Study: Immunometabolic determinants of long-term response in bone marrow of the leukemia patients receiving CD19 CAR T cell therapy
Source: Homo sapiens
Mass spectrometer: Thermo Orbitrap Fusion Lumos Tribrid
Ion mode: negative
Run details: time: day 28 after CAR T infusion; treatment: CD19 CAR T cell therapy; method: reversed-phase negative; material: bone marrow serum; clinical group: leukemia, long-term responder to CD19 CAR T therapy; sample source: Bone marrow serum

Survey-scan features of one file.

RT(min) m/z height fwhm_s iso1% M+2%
11.42 579.009 4.6e5 10 - -
11.42 306.982 4.4e5 13 - -
11.42 221.004 4.0e5 24 - -
11.42 201.077 3.7e5 5 - -
11.43 465.359 1.4e6 3 - -
11.43 463.022 1.3e6 70 - -
11.43 118.927 1.2e6 6 - -
11.43 400.148 1.0e6 3 - -
11.43 349.011 1.0e6 49 - -
11.43 281.248 9.2e5 2 - -
11.43 523.022 8.9e5 26 - -
11.43 507.028 8.7e5 37 - -
11.43 521.421 8.1e5 10 - -
11.43 441.019 8.1e5 49 - -
11.43 231.932 7.3e5 10 - -
11.43 142.929 6.8e5 13 - -
11.43 287.114 6.8e5 6 - -
11.43 273.134 6.7e5 13 - -
11.43 331.021 6.6e5 35 - -
11.43 130.929 6.1e5 15 - -
11.43 463.040 6.1e5 38 - -
11.43 271.228 6.1e5 14 - -
11.43 231.087 5.6e5 2 - -
11.43 567.463 5.6e5 3 - -
11.43 102.932 5.0e5 11 - -
11.43 591.048 4.9e5 18 - -
11.43 599.035 4.8e5 20 - -
11.43 427.040 4.8e5 27 - -
11.43 343.140 4.6e5 5 - -
11.43 545.044 4.5e5 15 - -
11.43 459.047 4.4e5 6 - -
11.44 451.039 1.4e6 56 - -
11.44 403.002 1.1e6 133 - -
11.44 136.892 1.0e6 4 - -
11.44 423.348 1.0e6 5 - -
11.44 527.035 9.8e5 36 - -
11.44 346.995 9.4e5 138 - -
11.44 473.025 7.4e5 35 - -
11.44 431.033 7.2e5 41 - -
11.44 457.031 7.2e5 48 - -
11.44 531.028 7.1e5 48 - -
11.44 425.025 7.0e5 51 - -
11.44 493.031 6.3e5 55 - -
11.44 489.037 5.5e5 49 - -
11.44 190.994 5.4e5 111 - -
11.44 515.373 5.4e5 6 - -
11.44 518.393 5.2e5 9 - -
11.44 395.033 4.8e5 37 - -
11.44 423.027 4.5e5 33 - -
11.44 591.010 4.4e5 26 - -
11.44 375.026 4.2e5 36 - -
11.45 322.994 1.1e6 131 - -
11.45 511.040 9.8e5 50 - -
11.45 541.031 6.6e5 61 - -
11.45 541.051 5.8e5 24 - -
11.45 523.040 5.5e5 48 - -
11.45 257.004 5.5e5 75 - -
11.45 591.028 5.2e5 25 - -
11.45 236.996 4.5e5 14 - -
11.45 581.045 3.8e5 16 - -
11.46 331.001 9.5e5 139 - -
11.46 290.988 6.5e5 137 - -
11.46 561.414 6.5e5 7 - -
11.46 154.993 5.6e5 126 - -
11.46 197.003 5.5e5 91 - -
11.46 285.016 3.9e5 28 - -
11.47 308.998 1.3e6 132 - -
11.47 371.014 1.3e6 86 - -
11.47 273.017 1.1e6 91 - -
11.47 480.310 1.1e6 13 - -
11.47 355.001 1.1e6 137 - -
11.47 317.004 9.9e5 101 - -
11.47 395.014 9.6e5 142 - -
11.47 344.998 8.4e5 131 - -
11.47 298.994 8.2e5 127 - -
11.47 152.997 7.8e5 135 - -
11.47 252.991 7.3e5 93 - -
11.47 345.016 7.2e5 101 - -
11.47 450.368 7.2e5 11 - -
11.47 301.010 6.9e5 59 - -
11.47 202.994 6.6e5 139 - -
11.47 310.995 5.8e5 122 - -
11.47 433.030 5.7e5 42 - -
11.47 293.003 5.7e5 59 - -
11.47 229.009 5.6e5 94 - -
11.47 235.000 5.6e5 68 - -
11.47 270.981 5.5e5 19 - -
11.47 417.037 5.3e5 65 - -
11.47 547.059 5.2e5 15 - -
11.47 191.014 4.8e5 55 - -
11.47 164.997 4.4e5 10 - -
11.47 484.987 3.8e5 8 - -
11.47 157.051 3.7e5 3 - -
11.47 224.997 3.7e5 8 - -
11.48 415.021 1.4e6 98 - -
11.48 209.004 9.5e5 111 - -
11.48 435.027 8.7e5 122 - -
11.48 286.994 8.5e5 85 - -
11.48 260.997 6.4e5 53 - -
11.48 230.988 5.8e5 131 - -
11.48 159.007 5.1e5 106 - -
11.48 265.010 5.0e5 85 - -
11.48 116.996 4.7e5 116 - -
11.49 127.001 5.8e5 129 - -
11.50 575.054 5.2e5 14 - -
11.50 435.348 5.0e5 3 - -
11.50 528.993 4.2e5 3 - -
11.50 506.990 3.6e5 10 - -
11.50 515.034 3.3e5 9 - -
11.50 625.013 3.3e5 7 - -
11.50 475.040 3.2e5 4 - -
11.51 581.006 4.0e5 3 - -
11.51 573.038 3.4e5 5 - -
11.52 403.021 1.2e6 127 - -
11.52 324.992 1.0e6 132 - -
11.52 377.004 8.7e5 137 - -
11.52 312.992 7.7e5 110 - -
11.52 545.422 5.4e5 6 - -
11.52 212.998 5.0e5 25 - -
11.52 263.012 4.7e5 88 - -
11.52 531.047 4.5e5 6 - -
11.52 639.029 3.8e5 5 - -
11.52 132.991 3.8e5 5 - -
11.52 297.017 3.6e5 5 - -
11.53 278.987 5.6e5 91 - -
11.53 231.006 4.7e5 104 - -
11.55 286.976 4.9e5 26 - -
11.56 640.177 3.4e5 3 - -
11.56 339.200 3.3e5 3 - -
11.58 581.241 1.1e6 3 39 -
11.59 1167.520 1.0e6 3 72 -
11.59 253.135 6.9e5 2 - -
11.59 285.124 4.8e5 2 - -
11.59 1189.501 3.6e5 2 - -
11.59 541.051 3.0e5 7 - -
11.61 599.016 3.2e5 6 - -
11.61 635.017 3.1e5 3 - -
11.62 563.432 8.6e5 2 - -
11.62 561.414 5.2e5 5 - -
11.63 475.379 1.1e6 4 - -
11.63 461.364 4.4e5 3 - -
11.63 259.082 3.7e5 4 - -
11.63 423.027 3.7e5 25 - -
11.63 453.395 9.1e5 3 - -
11.63 499.380 7.6e5 3 - -
11.63 159.066 3.6e5 9 - -
11.63 180.989 2.8e5 7 - -
11.63 525.037 2.6e5 5 - -
11.64 575.468 1.2e6 6 49 -
11.64 545.421 5.4e5 5 - -
11.64 450.367 4.9e5 7 - -
11.64 215.092 4.6e5 8 - -
11.64 467.374 3.9e5 3 - -
11.64 589.447 3.4e5 5 - -
11.64 131.035 3.4e5 45 - -
11.64 537.038 3.1e5 9 - -
11.66 435.348 5.7e5 6 - -
11.66 273.134 4.4e5 2 - -
11.66 157.051 4.4e5 16 - -
11.66 824.545 3.9e5 9 - -
11.66 498.290 3.9e5 6 - -
11.66 647.015 3.3e5 13 - -
11.66 441.037 2.8e5 8 - -
11.66 567.463 1.2e6 10 40 -
11.66 523.040 3.9e5 14 - -
11.66 579.009 3.8e5 8 - -
11.66 523.436 3.6e5 4 - -
11.66 659.036 3.3e5 9 - -
11.67 322.977 4.0e5 20 - -
11.71 591.028 4.6e5 14 - -
11.71 677.026 3.5e5 5 - -
11.71 587.036 3.4e5 8 - -
11.71 503.034 2.8e5 5 - -
11.71 515.034 2.8e5 5 - -
11.71 460.987 2.8e5 7 - -
11.71 572.999 2.7e5 5 - -
11.71 317.023 2.4e5 8 - -
11.72 307.019 3.2e5 50 - -
11.74 390.984 2.5e5 9 - -
11.75 545.421 7.6e5 3 - -
11.75 575.035 2.6e5 5 - -
11.76 425.364 1.0e6 4 - -
11.76 615.461 8.8e5 13 - -
11.76 280.984 7.4e5 77 - -
11.76 441.395 6.9e5 3 - -
11.76 306.983 3.6e5 12 - -
11.77 221.004 3.1e5 45 - -
11.77 395.033 2.8e5 8 - -
11.77 593.025 2.6e5 4 - -
11.77 496.987 2.5e5 9 - -
11.78 185.003 2.6e5 4 - -
11.79 616.465 3.5e5 8 - -
11.79 423.385 3.2e5 3 - -
11.79 372.974 2.9e5 5 - -
11.79 455.034 2.9e5 10 - -
11.80 451.380 4.0e5 4 - -
11.80 158.988 2.9e5 10 - -
11.80 102.932 2.4e5 7 - -
11.82 591.049 2.5e5 5 - -
11.83 521.421 1.0e6 21 37 -
11.83 449.043 2.9e5 5 - -
11.84 539.432 5.9e5 5 - -
11.84 200.859 2.8e5 23 - -
11.84 575.054 2.7e5 8 - -
11.84 159.066 2.7e5 19 - -
11.87 467.374 6.4e5 3 - -
11.87 675.045 2.7e5 9 - -
11.88 496.409 1.0e6 5 - -
11.89 517.388 4.1e5 5 - -
11.90 515.034 3.1e5 22 - -
11.91 579.009 4.0e5 24 - -
11.91 547.059 3.7e5 20 - -
11.91 537.038 3.6e5 5 - -
11.91 521.044 3.2e5 15 - -
11.91 503.034 3.2e5 17 - -
11.91 277.010 3.0e5 7 - -
11.92 581.045 3.5e5 43 - -
11.92 443.034 3.1e5 27 - -
11.92 460.987 3.1e5 19 - -
11.92 647.015 2.9e5 9 - -
11.92 253.010 2.9e5 35 - -
11.92 649.032 2.7e5 6 - -
11.92 130.929 2.5e5 15 - -
11.93 494.990 3.2e5 29 - -
11.93 571.041 3.2e5 22 - -
11.93 264.891 3.1e5 11 - -
11.93 266.889 3.1e5 15 - -
11.94 134.895 9.1e5 4 - -
11.94 659.037 4.6e5 14 - -
11.94 591.049 4.1e5 6 - -
11.94 451.380 3.8e5 5 - -
11.94 599.015 3.7e5 22 - -
11.94 504.993 3.5e5 5 - -
11.94 547.437 3.5e5 21 - -
11.94 611.015 3.3e5 5 - -
11.94 441.036 3.3e5 13 - -
11.94 132.991 3.3e5 30 - -
11.94 531.047 3.1e5 31 - -
11.94 623.017 3.1e5 12 - -
11.94 573.038 3.0e5 27 - -
11.94 424.011 2.8e5 5 - -
11.94 545.044 2.8e5 10 - -
11.95 537.000 3.4e5 21 - -
11.99 376.986 1.0e6 110 - -
11.99 639.029 4.3e5 5 - -
11.99 523.437 3.5e5 3 - -
11.99 575.035 2.5e5 4 - -
11.99 102.932 2.3e5 6 - -
12.00 397.369 5.9e5 2 - -
12.00 503.411 4.3e5 14 - -
12.02 477.395 3.1e5 5 - -
12.04 583.022 3.2e5 8 - -
12.04 472.987 2.7e5 5 - -
12.04 525.038 2.6e5 4 - -
12.04 488.024 2.5e5 6 - -
12.04 219.005 2.4e5 4 - -
12.06 635.016 2.9e5 8 - -
12.07 529.427 3.2e5 2 - -
12.07 456.018 2.4e5 9 - -
12.09 618.480 3.9e5 12 - -
12.09 286.976 2.6e5 15 - -
12.10 326.188 2.7e5 15 - -
12.10 631.042 2.3e5 8 - -
12.11 224.998 2.7e5 5 - -
12.11 675.046 2.4e5 6 - -
12.12 493.390 7.3e5 2 - -
12.12 435.958 5.7e5 8 - -
12.12 677.026 3.4e5 4 - -
12.12 553.032 2.9e5 13 - -
12.12 451.380 2.8e5 4 - -
12.12 575.054 2.4e5 4 - -
12.12 171.007 2.3e5 9 - -
12.13 617.477 9.8e5 12 - -
12.13 441.036 2.4e5 11 - -
12.14 693.037 3.1e5 14 - -
12.14 589.013 3.0e5 9 - -
12.15 541.051 2.2e5 5 - -
12.16 597.502 5.2e5 12 - -
12.16 657.019 3.0e5 6 - -
12.16 587.036 2.7e5 5 - -
12.16 493.050 2.5e5 10 - -
12.17 322.977 3.2e5 18 - -
12.17 641.046 2.8e5 7 - -
12.17 438.984 2.4e5 5 - -
12.18 623.017 3.2e5 13 - -
12.18 625.013 2.8e5 9 - -
12.18 591.463 2.7e5 2 - -
12.18 709.033 2.5e5 4 - -
12.19 176.998 1.0e6 111 - -
12.19 579.009 3.3e5 8 - -
12.19 593.025 2.3e5 3 - -
12.19 297.017 2.1e5 4 - -
12.21 574.456 2.8e5 4 - -
12.24 575.035 2.6e5 4 - -
12.24 516.018 2.3e5 5 - -
12.26 529.426 5.2e5 11 - -
12.26 503.411 3.7e5 16 - -
12.26 649.032 3.5e5 8 - -
12.26 393.195 3.5e5 6 - -
12.26 551.468 3.4e5 14 - -
12.26 655.024 3.2e5 7 - -
12.26 311.169 3.2e5 19 - -
12.26 308.841 3.2e5 6 - -
12.26 575.054 3.0e5 7 - -
12.26 456.018 2.7e5 8 - -
12.26 831.595 2.6e5 5 - -
12.26 562.996 2.5e5 8 - -
12.26 472.987 2.5e5 7 - -
12.27 805.580 2.6e5 4 - -
12.27 174.999 2.5e5 21 - -
12.27 200.859 2.2e5 10 - -
12.28 495.406 3.1e5 3 - -
12.28 597.056 2.2e5 5 - -
12.28 433.049 2.1e5 9 - -
12.29 421.029 3.1e5 51 - -
12.29 545.044 2.7e5 11 - -
12.29 428.981 2.3e5 5 - -
12.29 342.983 8.5e5 29 - -
12.29 310.839 6.5e5 11 - -
12.29 312.836 3.8e5 17 - -
12.29 159.066 2.4e5 5 - -
12.30 277.144 1.1e6 7 - -
12.30 411.385 6.2e5 4 - -
12.30 128.929 2.6e5 5 - -
12.30 455.034 2.6e5 6 - -
12.32 142.929 2.8e5 11 - -
12.33 576.472 4.3e5 38 - -
12.33 495.442 3.8e5 2 - -
12.33 641.046 3.5e5 6 - -
12.33 233.155 2.2e5 3 - -
12.34 549.453 4.6e5 34 - -
12.34 562.996 2.5e5 2 - -
12.34 667.023 2.4e5 3 - -
12.35 657.020 3.2e5 4 - -
12.35 679.021 2.9e5 8 - -
12.36 464.981 2.6e5 3 - -
12.39 577.484 5.1e5 48 - -
12.39 515.034 2.6e5 9 - -
12.40 591.391 8.4e5 7 - -
12.40 344.980 5.0e5 89 - -
12.40 621.039 3.4e5 43 - -
12.40 805.580 3.1e5 8 - -
12.40 625.050 3.1e5 3 - -
12.40 196.984 2.7e5 7 - -
12.40 521.044 2.6e5 3 - -
12.40 132.991 2.6e5 11 - -
12.42 356.979 3.5e5 52 - -
12.42 157.051 3.0e5 9 - -
12.42 449.043 2.4e5 11 - -
12.42 493.049 2.2e5 4 - -
12.43 635.016 3.5e5 2 - -
12.44 224.997 2.8e5 4 - -
12.45 637.012 3.8e5 2 - -
12.45 617.477 3.4e5 6 - -
12.45 191.014 2.6e5 4 - -
12.46 286.976 7.5e5 9 - -
12.46 328.986 4.8e5 87 - -
12.46 593.026 3.4e5 6 - -
12.46 334.977 3.2e5 15 - -
12.46 443.034 2.8e5 27 - -
12.46 130.929 2.8e5 4 - -
12.46 545.044 2.8e5 8 - -
12.46 484.012 2.4e5 6 - -
12.47 310.977 5.6e5 9 - -
12.48 380.980 2.7e5 5 - -
12.49 625.013 4.4e5 16 - -
12.49 575.054 3.4e5 6 - -
12.49 134.895 3.0e5 10 - -
12.50 599.016 3.2e5 8 - -
12.50 441.036 2.8e5 21 - -
12.51 569.005 3.2e5 5 - -
12.51 462.984 3.0e5 17 - -
12.54 641.046 2.9e5 5 - -
12.55 320.979 3.6e5 64 - -
12.56 581.527 4.7e5 7 - -
12.56 579.499 3.0e5 4 - -
12.57 579.440 9.9e5 4 - -
12.57 391.180 6.7e5 5 - -
12.57 474.008 3.7e5 8 - -
12.57 587.036 3.6e5 15 - -
12.60 479.015 9.8e5 126 - -
12.60 531.047 3.7e5 5 - -
12.60 681.038 3.6e5 4 - -
12.60 285.016 3.3e5 5 - -
12.60 703.040 3.0e5 4 - -
12.61 384.993 1.1e6 110 - -
12.61 350.989 8.6e5 127 - -
12.61 318.983 7.2e5 127 - -
12.61 388.986 5.9e5 73 - -
12.61 378.983 5.0e5 40 - -
12.62 339.200 1.3e6 18 - -
12.62 477.018 1.3e6 63 - -
12.62 330.982 5.0e5 33 - -
12.62 854.592 4.1e5 16 - -
12.62 503.034 4.0e5 17 - -
12.62 547.059 3.6e5 32 - -
12.62 421.029 3.1e5 5 - -
12.63 593.025 4.2e5 11 - -
12.63 715.026 3.0e5 5 - -
12.65 535.022 1.3e6 33 - -
